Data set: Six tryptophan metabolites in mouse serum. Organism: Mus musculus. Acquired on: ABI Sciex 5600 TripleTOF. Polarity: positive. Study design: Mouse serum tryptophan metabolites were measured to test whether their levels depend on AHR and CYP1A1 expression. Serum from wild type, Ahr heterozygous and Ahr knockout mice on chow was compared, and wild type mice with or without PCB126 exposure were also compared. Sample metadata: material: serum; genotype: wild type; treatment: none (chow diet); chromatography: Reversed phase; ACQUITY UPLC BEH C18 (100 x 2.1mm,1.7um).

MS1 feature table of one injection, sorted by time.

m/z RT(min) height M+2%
305.1158 9.97 5.6e2 -
596.1940 9.97 2.8e2 -
392.2887 9.97 2.4e2 -
233.1146 10.02 2.5e3 -
552.2289 10.02 2.0e3 -
991.5352 10.02 1.2e3 -
518.2529 10.02 1.1e3 -
427.1921 10.02 1.1e3 -
355.2092 10.02 9.2e2 -
304.6145 10.02 7.3e2 -
307.1201 10.02 7.1e2 -
460.2507 10.02 6.9e2 -
611.2259 10.02 6.8e2 -
562.7638 10.02 6.4e2 -
533.2423 10.02 5.1e2 -
652.2555 10.02 5.1e2 -
626.2307 10.02 5.1e2 -
275.0952 10.02 4.9e2 -
126.9620 10.02 2.8e2 -
413.2138 10.02 2.7e2 -
494.7032 10.02 2.5e2 -
478.2614 10.06 2.6e3 -
425.1693 10.06 9.8e2 -
683.4146 10.06 8.8e2 -
112.9551 10.06 7.1e2 -
284.1009 10.06 5.7e2 -
285.6069 10.06 3.8e2 -
253.1426 10.06 3.6e2 -
972.1376 10.10 2.7e3 -
972.0269 10.10 2.0e3 -
972.4772 10.10 1.6e3 -
971.9186 10.10 1.1e3 -
311.1454 10.10 8.4e2 -
502.7345 10.10 4.6e2 -
353.1984 10.10 4.1e2 -
983.5879 10.10 4.1e2 -
309.2041 10.10 1.8e2 -
775.3054 10.15 2.5e3 -
932.3641 10.15 2.1e3 -
932.7634 10.15 1.3e3 -
